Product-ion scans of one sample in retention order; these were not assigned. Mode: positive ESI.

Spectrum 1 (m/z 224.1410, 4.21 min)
abundant [> 30 %]: [165.055]
less abundant [5–30 %]: [58.065 79.055 93.070 97.969 101.952 121.066 141.958 166.058]
low abundance [≤ 5 %]: [60.081 91.056 94.074 119.051 122.070 125.096 137.966 138.968 141.937 143.957 147.043 182.964]

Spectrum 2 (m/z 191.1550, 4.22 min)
abundant [> 30 %]: [109.101 121.102 131.086 135.081 138.067 173.133]
less abundant [5–30 %]: [71.048 71.953 85.065 93.070 95.049 95.085 97.066 105.069 107.087 109.066 110.070 110.106 111.969 119.087 121.065 123.081 133.102 135.044 135.116 136.085 145.102 147.118 149.097 149.133 150.104 158.110 163.150 174.136]
low abundance [≤ 5 %]: [91.056 110.953]

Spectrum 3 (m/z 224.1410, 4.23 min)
abundant [> 30 %]: [93.071 121.066 165.055]
less abundant [5–30 %]: [79.055 97.969 101.949 119.050 141.960 166.058]
low abundance [≤ 5 %]: [58.066 77.038 91.054 94.076 107.087 122.067 138.973 167.059 182.963 195.049]

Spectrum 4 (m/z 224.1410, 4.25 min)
abundant [> 30 %]: [93.071 121.065 165.055 167.061]
less abundant [5–30 %]: [79.054 97.970 101.951 141.960 166.059 185.072 195.054]
low abundance [≤ 5 %]: [94.072 113.963 119.049 121.103 122.068 137.963 138.974 141.935 142.975 182.962 196.056]

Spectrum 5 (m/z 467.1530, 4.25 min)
abundant [> 30 %]: [131.049 163.040 319.084]
less abundant [5–30 %]: [112.077 139.038 147.040 161.062 164.045 193.086 237.065 257.079 287.090 287.170 288.091 288.828 299.129 318.140 320.085 386.802 424.341]
low abundance [≤ 5 %]: [123.046 132.053 163.146 171.103 179.150 181.046 213.113 255.114 306.073 309.104 315.123 317.095 327.093 396.048 426.041 435.492]

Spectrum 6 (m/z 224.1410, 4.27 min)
abundant [> 30 %]: [93.069 165.056]
less abundant [5–30 %]: [79.055 97.970 101.952 121.065 141.960 166.059 167.062 195.058]
low abundance [≤ 5 %]: [58.066 119.051 122.069 137.963 138.973 141.935 185.076]

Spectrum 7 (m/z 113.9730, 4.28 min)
abundant [> 30 %]: [58.065 72.939 74.941 77.037 89.041 91.888]
less abundant [5–30 %]: [70.066 73.046 74.006 74.097 75.029 80.977 90.050 91.056 98.960 98.984 113.972]

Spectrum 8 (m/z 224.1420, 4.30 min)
abundant [> 30 %]: [93.071 165.055]
less abundant [5–30 %]: [79.055 97.969 101.949 121.065 141.959 166.059 167.064]
low abundance [≤ 5 %]: [58.066 91.055 94.073 119.050 122.069 137.964 138.970 195.056]

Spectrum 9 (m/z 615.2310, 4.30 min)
abundant [> 30 %]: [121.103 287.056]
less abundant [5–30 %]: [93.071 107.086 149.097 167.108 288.060 293.142 311.149]
low abundance [≤ 5 %]: [122.104 127.040 139.114 147.046 150.101 158.059 289.062 312.148 329.160 598.132]

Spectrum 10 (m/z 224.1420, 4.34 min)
abundant [> 30 %]: [165.055]
less abundant [5–30 %]: [79.056 93.071 97.969 101.950 121.066 141.960 166.059]
low abundance [≤ 5 %]: [58.066 60.082 91.056 94.076 99.967 119.049 122.067 137.965 149.061 167.072]

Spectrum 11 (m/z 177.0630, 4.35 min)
abundant [> 30 %]: [98.962 98.985 145.028 163.040]
less abundant [5–30 %]: [56.965 91.055 91.976 93.069 95.087 95.976 96.938 96.961 97.990 107.047 109.066 109.100 116.973 117.035 118.086 118.097 121.066 121.095 122.073 131.094 131.976 133.062 135.045 135.966 137.965 146.033 149.024 149.059 150.079 162.024 163.110 164.038]

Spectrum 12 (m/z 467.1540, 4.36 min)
abundant [> 30 %]: [131.050 163.040 319.082]
less abundant [5–30 %]: [132.054 164.043 287.092 320.085]
low abundance [≤ 5 %]: [288.094]

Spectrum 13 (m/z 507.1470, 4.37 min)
abundant [> 30 %]: [345.095]
less abundant [5–30 %]: [327.075 327.088 346.098 349.238 359.076 377.087 489.116]
low abundance [≤ 5 %]: [123.049 139.042 163.042 184.067 185.021 197.044 218.089 257.186 285.115 331.088 337.081 342.071 347.098 359.155 471.195 490.114 490.136]

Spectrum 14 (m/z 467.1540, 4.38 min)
abundant [> 30 %]: [131.050 163.040 319.081]
less abundant [5–30 %]: [132.055 164.043 287.093 288.091 320.086]

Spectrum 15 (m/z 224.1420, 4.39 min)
abundant [> 30 %]: [93.071 121.066 165.056]
less abundant [5–30 %]: [79.054 97.969 101.951 141.960 166.059]
low abundance [≤ 5 %]: [58.066 60.080 91.054 94.074 95.087 99.970 113.965 119.050 122.069 137.965 138.971 141.938 182.962]

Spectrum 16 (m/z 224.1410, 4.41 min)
abundant [> 30 %]: [93.071 165.055]
less abundant [5–30 %]: [79.054 97.969 101.950 119.049 121.066 137.963 141.960 166.060]
low abundance [≤ 5 %]: [58.067 60.081 91.056 122.070 137.972 182.963]

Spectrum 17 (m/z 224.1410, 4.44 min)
abundant [> 30 %]: [93.070 165.056]
less abundant [5–30 %]: [60.082 79.055 97.969 101.950 121.066 141.961 166.058]
low abundance [≤ 5 %]: [58.066 91.054 94.074 119.049 137.964 141.938 142.980 167.070 182.962]

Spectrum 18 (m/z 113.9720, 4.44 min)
abundant [> 30 %]: [58.064 59.075 72.939 73.055 77.038 97.044 98.985]
less abundant [5–30 %]: [69.068 70.955 74.989 75.025 77.046 89.036 95.027 98.057 113.971]

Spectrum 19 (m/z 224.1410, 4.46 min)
abundant [> 30 %]: [93.070 165.056]
less abundant [5–30 %]: [79.054 97.969 101.950 121.065 137.965 141.960 166.058]
low abundance [≤ 5 %]: [58.064 91.055 94.076 119.047 119.055 122.068 138.970 141.934 142.975 182.965]

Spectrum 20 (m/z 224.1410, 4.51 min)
abundant [> 30 %]: [93.071 121.066 165.056]
less abundant [5–30 %]: [79.055 97.969 101.952 119.049 141.958 166.059]
low abundance [≤ 5 %]: [58.065 60.081 91.057 99.969 102.927 120.052 132.048 137.966 138.971 141.938 167.062 182.953 182.967]

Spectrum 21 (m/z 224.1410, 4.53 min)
abundant [> 30 %]: [93.071 121.066 165.055]
less abundant [5–30 %]: [79.055 97.969 101.951 119.050 166.059]
low abundance [≤ 5 %]: [58.064 60.081 91.054 94.074 132.048 137.967 141.933 141.961 167.073 182.960]

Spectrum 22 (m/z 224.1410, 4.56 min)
abundant [> 30 %]: [93.071 165.056]
less abundant [5–30 %]: [60.081 79.055 97.970 101.950 119.051 121.065 141.959 166.059]
low abundance [≤ 5 %]: [58.065 94.072 133.029 138.970 141.936 167.069 182.960]

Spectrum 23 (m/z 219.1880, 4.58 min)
abundant [> 30 %]: [136.933 203.143]
less abundant [5–30 %]: [118.923 119.050 163.040 178.125 204.148]
low abundance [≤ 5 %]: [133.102 161.099]

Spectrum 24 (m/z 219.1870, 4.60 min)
abundant [> 30 %]: [136.932 203.144]
less abundant [5–30 %]: [118.920 119.050 135.046 163.041 178.123]
low abundance [≤ 5 %]: [119.087 121.103 133.101 134.959 138.927 145.101 161.129 204.150]

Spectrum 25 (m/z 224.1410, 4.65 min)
abundant [> 30 %]: [165.055]
less abundant [5–30 %]: [58.066 79.055 93.071 97.970 101.950 121.065 166.057]
low abundance [≤ 5 %]: [94.075 119.050 137.966 138.973 141.960]

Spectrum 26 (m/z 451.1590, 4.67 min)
abundant [> 30 %]: [131.050 147.045 303.087]
less abundant [5–30 %]: [132.053 148.049 287.093 304.089]
low abundance [≤ 5 %]: [165.056 288.093]

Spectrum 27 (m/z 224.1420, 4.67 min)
abundant [> 30 %]: [93.070 165.056 180.175]
less abundant [5–30 %]: [79.054 81.071 95.086 97.969 101.951 107.087 121.065 141.959 163.151 166.060 173.135 208.170 209.155]
low abundance [≤ 5 %]: [58.063 60.082 69.069 83.086 91.056 97.099 100.078 102.949 119.050 121.102 124.113 125.099 137.962 138.971 181.155 181.174 190.161 198.183 209.175]

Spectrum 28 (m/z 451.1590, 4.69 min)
abundant [> 30 %]: [131.050 147.045 303.086]
less abundant [5–30 %]: [132.053 148.048 287.092 304.090]
low abundance [≤ 5 %]: [165.058 288.096]

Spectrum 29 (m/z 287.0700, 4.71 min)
abundant [> 30 %]: [163.073]
less abundant [5–30 %]: [111.011 123.046 134.060 139.042 162.055 164.078 165.909 177.091 207.097 249.050 249.874 257.126]
low abundance [≤ 5 %]: [97.031 121.098 131.051 147.036 150.028 167.038 170.087 173.135 178.085 185.062 195.096 205.061 210.092 215.071 225.107 229.096 229.133 233.159 241.053 243.157 247.886 261.082 271.171]

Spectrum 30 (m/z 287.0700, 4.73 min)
abundant [> 30 %]: [139.039 163.074]
less abundant [5–30 %]: [69.070 111.006 119.086 162.057 163.043 164.076 165.910 167.041 177.088 178.096 207.099 225.109 229.139 231.076 231.113 249.045 249.064 257.133 259.059 271.169]
low abundance [≤ 5 %]: [133.028 134.059 149.135 152.050 201.011 207.060 213.049 229.122 231.863 242.103 243.165 249.082 249.869 273.187]

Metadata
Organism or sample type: Camellia sinensis
Study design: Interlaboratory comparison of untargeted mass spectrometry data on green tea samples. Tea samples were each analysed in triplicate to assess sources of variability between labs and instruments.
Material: green tea
Project: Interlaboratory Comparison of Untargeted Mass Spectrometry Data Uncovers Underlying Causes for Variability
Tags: natural products, green tea, comparison
MassIVE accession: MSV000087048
